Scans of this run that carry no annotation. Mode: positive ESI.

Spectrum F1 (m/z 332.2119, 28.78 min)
98.985 36
176.989 3
242.864 6
258.877 5
259.878 11
260.875 38
268.263 9
269.267 21
270.270 65
271.272 8
286.854 13
302.866 3
303.867 14
304.865 44
332.212 100

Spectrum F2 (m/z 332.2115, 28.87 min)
98.985 30
176.989 3
242.864 6
258.877 5
259.877 14
260.875 40
268.263 7
269.266 18
270.270 65
271.273 6
285.857 6
286.854 14
302.865 3
303.867 15
304.864 44
332.212 100

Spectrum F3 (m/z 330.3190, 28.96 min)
98.985 16
258.877 7
268.263 100
269.267 70
302.867 8

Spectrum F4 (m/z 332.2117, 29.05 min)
98.985 34
176.989 3
242.863 7
258.877 5
259.877 12
260.875 38
268.263 9
269.267 20
270.270 67
271.273 7
285.856 5
286.854 11
302.866 3
303.867 15
304.864 43
332.212 100

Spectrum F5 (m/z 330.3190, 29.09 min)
98.984 15
258.877 7
268.263 100
269.267 68
302.867 10

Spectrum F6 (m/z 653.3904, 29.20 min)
325.271 14
573.337 7
573.432 100
574.432 13

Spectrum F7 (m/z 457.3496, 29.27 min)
57.071 1
59.050 5
90.977 1
101.060 1
117.091 1
129.052 6
188.991 1
215.007 3
222.934 1
336.801 1
350.985 1
367.200 2
385.210 2
411.226 14
412.227 3
413.226 1
416.776 1
457.349 100

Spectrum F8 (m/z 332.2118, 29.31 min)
98.985 31
176.989 3
180.864 3
242.864 5
258.876 5
259.877 12
260.875 36
268.263 8
269.267 19
270.270 63
271.273 7
285.856 4
286.854 12
302.868 3
303.867 15
304.865 40
332.212 100

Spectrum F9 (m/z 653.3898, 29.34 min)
325.272 17
573.344 8
573.432 100
574.436 15
653.397 6

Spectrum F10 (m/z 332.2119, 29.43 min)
98.985 38
176.989 4
242.864 4
258.877 4
259.877 11
260.875 34
268.263 8
269.267 20
270.270 68
271.273 7
285.856 4
286.854 13
302.867 3
303.868 13
304.864 40
332.212 100

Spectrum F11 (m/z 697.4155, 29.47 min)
617.459 100
618.465 16

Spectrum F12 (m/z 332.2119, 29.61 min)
66.936 3
98.985 32
176.990 3
242.864 6
258.878 5
259.878 11
260.875 34
268.263 7
269.267 19
270.270 64
271.273 6
285.856 4
286.854 11
302.866 3
303.867 15
304.864 41
332.212 100

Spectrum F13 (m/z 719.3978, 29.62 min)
57.071 1
59.050 2
89.060 2
104.107 1
184.074 1
214.752 1
354.963 1
393.969 1
398.716 1
431.905 1
529.099 1
599.448 2
616.010 1
641.939 1
719.398 100

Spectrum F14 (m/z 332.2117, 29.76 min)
98.985 37
176.990 4
180.863 3
242.864 5
258.877 4
259.878 10
260.875 35
268.263 8
269.267 19
270.270 62
271.273 6
285.857 4
286.854 12
302.866 3
303.867 14
304.865 37
332.212 100

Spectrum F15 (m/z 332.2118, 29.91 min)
98.985 32
242.864 6
258.878 5
259.877 11
260.875 34
268.263 8
269.267 18
270.270 71
271.273 6
285.856 4
286.854 12
303.867 16
304.865 43
332.212 100

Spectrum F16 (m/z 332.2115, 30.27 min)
98.985 32
176.990 3
242.864 5
258.877 4
259.877 12
260.875 34
268.264 7
269.267 18
270.270 64
271.273 7
285.857 5
286.854 12
302.866 3
303.867 14
304.865 43
332.212 100

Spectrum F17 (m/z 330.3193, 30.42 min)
98.985 14
258.877 7
268.263 100
269.267 70
302.867 9

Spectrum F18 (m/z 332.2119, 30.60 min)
66.940 3
98.985 35
176.989 3
242.864 6
258.877 5
259.878 12
260.875 38
268.263 9
269.267 19
270.270 64
271.273 6
285.856 5
286.854 15
302.866 4
303.867 15
304.864 44
332.212 100

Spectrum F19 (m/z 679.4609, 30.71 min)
59.050 2
69.978 1
76.904 1
89.060 5
92.906 1
106.932 1
381.337 1
474.940 2
537.541 2
538.320 1
679.461 100

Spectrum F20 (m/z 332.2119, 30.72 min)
98.985 32
176.989 3
242.864 6
258.878 5
259.878 12
260.875 37
268.264 7
269.267 18
270.270 66
271.273 6
285.857 4
286.854 12
302.865 3
303.867 15
304.865 41
332.212 100

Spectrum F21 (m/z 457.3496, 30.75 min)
59.050 3
67.039 2
89.060 1
90.977 1
129.052 6
411.227 2
457.350 100

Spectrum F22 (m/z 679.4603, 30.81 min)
59.050 2
85.029 1
85.102 1
89.060 2
127.063 1
148.047 1
388.391 1
679.460 100

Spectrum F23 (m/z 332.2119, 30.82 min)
98.985 29
176.989 3
242.864 5
258.877 4
259.878 12
260.875 36
268.263 8
269.267 18
270.270 65
271.272 5
285.857 4
286.854 14
302.866 3
303.867 15
304.864 41
332.212 100

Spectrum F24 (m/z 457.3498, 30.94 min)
59.050 3
67.038 2
89.060 2
129.052 7
457.350 100

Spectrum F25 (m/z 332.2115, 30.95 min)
98.985 29
176.989 3
180.864 3
242.864 7
258.878 5
259.878 13
260.875 38
268.263 7
269.267 17
270.270 63
271.272 6
285.857 5
286.854 14
302.867 3
303.868 17
304.865 46
332.212 100

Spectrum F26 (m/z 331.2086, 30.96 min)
98.985 25
258.877 18
268.263 15
269.267 100
270.270 14
284.856 5
302.867 21
331.209 95

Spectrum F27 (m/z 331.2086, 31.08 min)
98.985 32
258.877 18
268.263 15
269.267 100
270.270 15
284.856 6
302.867 22
331.209 99

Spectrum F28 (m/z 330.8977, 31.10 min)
98.985 22
258.877 12
268.263 14
269.267 100
270.270 9
302.867 13

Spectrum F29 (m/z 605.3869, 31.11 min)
59.050 3
89.060 2
104.107 2
221.750 2
290.054 2
444.439 2
444.851 2
605.389 100

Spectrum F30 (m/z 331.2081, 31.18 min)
98.985 27
258.877 18
268.263 15
269.267 100
270.270 14
284.856 6
302.867 22
331.209 98

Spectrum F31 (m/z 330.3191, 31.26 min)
98.985 13
258.877 7
268.263 100
269.267 59
302.867 10

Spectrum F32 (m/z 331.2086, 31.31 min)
98.985 30
258.877 16
268.263 15
269.267 100
270.270 15
284.856 5
302.867 20
331.209 94

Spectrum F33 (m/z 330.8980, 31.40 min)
98.985 23
258.877 14
268.263 16
269.267 100
270.270 9
284.856 5
302.867 17

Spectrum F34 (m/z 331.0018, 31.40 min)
98.985 25
258.877 15
268.263 14
269.267 100
270.270 10
284.856 4
302.867 17

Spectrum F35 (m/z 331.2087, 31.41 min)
98.985 30
258.877 19
268.263 15
269.267 98
270.270 15
284.856 6
302.867 23
331.209 100

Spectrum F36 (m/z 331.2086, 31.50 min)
98.985 28
258.877 18
268.263 14
269.267 93
270.270 14
284.856 5
302.867 21
331.209 100

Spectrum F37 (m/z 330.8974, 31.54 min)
98.985 24
258.877 13
268.263 15
269.267 100
270.270 9
284.856 4
302.867 16

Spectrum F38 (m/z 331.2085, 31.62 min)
98.985 24
258.877 17
268.263 14
269.267 100
270.270 14
284.856 6
302.867 22
331.209 94

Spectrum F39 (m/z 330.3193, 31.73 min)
98.985 12
258.877 6
268.263 100
269.267 57
302.867 7

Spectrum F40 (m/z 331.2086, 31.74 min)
98.985 30
240.867 4
258.877 20
268.263 16
269.267 100
270.270 14
284.856 6
302.867 23
331.209 98

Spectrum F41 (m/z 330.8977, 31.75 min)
98.985 23
258.877 14
268.263 15
269.267 100
270.270 8
284.856 4
302.867 16

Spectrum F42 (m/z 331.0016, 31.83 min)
98.985 25
258.877 14
268.263 14
269.267 100
270.270 10
284.856 5
302.867 17

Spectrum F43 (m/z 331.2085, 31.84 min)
98.985 29
258.877 20
268.263 16
269.267 99
270.270 15
284.856 6
302.867 22
331.209 100

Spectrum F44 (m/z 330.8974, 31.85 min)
98.985 21
258.877 12
268.263 14
269.267 100
270.270 9
284.856 5
302.867 15

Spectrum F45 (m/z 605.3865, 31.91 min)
57.025 2
58.045 2
238.929 2
322.777 2
386.874 2
432.273 2
605.387 100

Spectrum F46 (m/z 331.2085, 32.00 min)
98.985 32
258.877 19
268.263 15
269.267 100
270.270 14
284.856 6
302.867 20
331.209 99

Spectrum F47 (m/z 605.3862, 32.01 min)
59.050 2
108.941 2
190.781 2
430.132 2
507.499 2
525.309 2
605.388 100

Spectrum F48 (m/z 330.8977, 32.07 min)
98.985 22
258.877 13
268.263 14
269.267 100
270.270 9
284.856 4
302.867 16

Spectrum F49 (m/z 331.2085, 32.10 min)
98.985 30
258.877 20
268.263 15
269.267 100
270.270 15
284.856 6
302.867 23
331.209 100

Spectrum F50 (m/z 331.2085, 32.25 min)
98.985 28
258.877 19
268.263 15
269.267 100
270.270 14
284.857 6
302.867 21
331.209 95

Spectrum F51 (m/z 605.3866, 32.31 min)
59.050 3
67.016 1
69.071 2
87.023 1
89.060 2
90.977 2
98.954 1
112.855 1
168.998 2
229.828 2
313.204 2
372.693 1
448.513 2
525.310 2
605.388 100

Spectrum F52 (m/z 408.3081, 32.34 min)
81.019 100
89.060 4
94.027 36
101.060 8
108.042 8
122.058 6
136.073 10
150.089 12
164.105 14
178.120 15
192.136 10
206.152 12
221.175 9
248.162 8
250.178 65
251.182 4
266.172 20

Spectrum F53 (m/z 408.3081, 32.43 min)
67.058 4
81.019 100
89.060 4
94.027 36
101.060 9
108.042 8
122.058 6
136.073 9
150.089 11
164.105 15
178.120 13
192.136 8
206.152 9
221.175 8
248.163 4
250.178 65
251.181 4
266.172 18

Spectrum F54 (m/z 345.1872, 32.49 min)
81.072 5
95.088 6
255.156 7
266.248 8
273.167 5
279.232 4
283.245 7
284.258 93
285.262 5
287.147 5
313.205 7
330.181 4
331.214 5
334.251 29
335.247 25
345.187 100

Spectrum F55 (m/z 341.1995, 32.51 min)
57.071 6
67.037 4
95.086 4
272.874 5
295.193 17
313.205 100
314.208 8
319.126 8
321.141 17
331.215 83
332.218 6

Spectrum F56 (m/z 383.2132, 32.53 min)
57.071 5
71.086 4
83.086 5
219.211 6
235.205 5
301.150 6
315.129 19
317.145 100
318.148 7
319.161 11
335.156 22
337.171 4
355.182 7

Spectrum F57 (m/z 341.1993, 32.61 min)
57.071 6
81.070 4
83.086 4
91.058 5
95.086 4
181.988 4
295.193 15
313.205 100
314.208 8
319.125 7
321.141 18
331.215 84
332.219 5

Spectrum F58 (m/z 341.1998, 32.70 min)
57.070 6
81.070 5
83.086 4
91.058 5
95.086 5
272.872 4
295.193 18
313.205 100
314.208 6
319.126 8
321.141 19
331.215 85
332.219 6

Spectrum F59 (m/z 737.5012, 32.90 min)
55.953 2
90.977 4
592.352 3
662.372 3
737.501 100

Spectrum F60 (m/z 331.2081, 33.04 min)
98.985 29
258.877 18
268.263 15
269.267 100
270.270 14
284.856 7
302.867 23
331.209 100

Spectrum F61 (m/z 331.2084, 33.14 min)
98.985 24
258.877 17
268.263 14
269.267 98
270.270 14
284.856 5
302.867 22
331.209 100

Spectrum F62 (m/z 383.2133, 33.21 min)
57.071 6
59.050 9
71.086 5
81.070 5
83.086 5
95.086 5
97.102 5
219.211 6
235.206 4
274.872 6
301.150 5
315.129 18
317.145 100
318.149 7
319.162 10
335.156 22
337.172 6
355.182 8

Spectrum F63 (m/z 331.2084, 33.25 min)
98.984 28
258.877 19
268.263 16
269.267 100
270.270 15
284.856 6
302.867 21
331.209 99

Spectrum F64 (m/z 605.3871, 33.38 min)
59.050 2
69.070 1
367.198 2
556.354 2
605.388 100

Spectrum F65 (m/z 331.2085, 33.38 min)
98.985 24
258.877 20
268.263 14
269.267 97
270.270 15
284.856 6
302.867 21
331.209 100

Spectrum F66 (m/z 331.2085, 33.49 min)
98.985 27
258.877 18
268.263 15
269.267 98
270.270 15
284.856 6
302.867 22
331.209 100

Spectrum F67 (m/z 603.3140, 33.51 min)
56.951 2
59.050 2
78.007 2
85.101 2
90.977 2
101.060 2
317.142 3
347.170 2
360.115 2
414.821 2
491.272 2
549.027 2
575.014 3
603.311 100

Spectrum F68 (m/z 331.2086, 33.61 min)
98.985 28
258.877 18
268.264 15
269.267 96
270.270 13
284.856 6
302.867 22
331.209 100

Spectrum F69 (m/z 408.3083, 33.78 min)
66.900 7
81.019 100
94.027 35
101.060 12
108.042 10
122.058 4
136.073 11
150.089 14
164.105 12
178.120 15
192.136 9
206.152 12
221.175 8
250.178 52
266.172 5

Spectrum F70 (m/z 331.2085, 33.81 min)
98.985 25
258.877 18
268.263 14
269.267 95
270.270 14
284.856 6
302.867 22
331.209 100

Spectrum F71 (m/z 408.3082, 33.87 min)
66.899 6
81.019 100
94.027 32
101.060 7
108.042 9
122.058 8
136.073 10
137.081 4
150.089 13
164.104 13
178.121 15
192.136 8
206.151 15
221.175 10
248.163 4
250.178 55
266.174 5

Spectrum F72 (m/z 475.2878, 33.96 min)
57.071 3
317.145 8
319.144 6
321.209 19
338.804 2
339.220 59
340.225 8
340.800 5
357.231 11
429.283 6
475.281 100

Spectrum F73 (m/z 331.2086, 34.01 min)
98.985 26
258.877 18
268.263 15
269.267 100
270.270 15
284.856 6
302.867 23
331.209 98

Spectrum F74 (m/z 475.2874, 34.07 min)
59.050 5
317.145 7
321.210 33
339.220 100
340.224 10
340.799 6
357.232 13
364.782 6
429.284 8

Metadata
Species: Vulcanidas insolatus
MS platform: Q Exactive
Study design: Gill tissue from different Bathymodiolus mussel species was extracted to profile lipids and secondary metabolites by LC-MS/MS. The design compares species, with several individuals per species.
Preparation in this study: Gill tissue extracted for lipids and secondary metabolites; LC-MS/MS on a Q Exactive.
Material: gill tissue
Project: Bathymodiolus comp
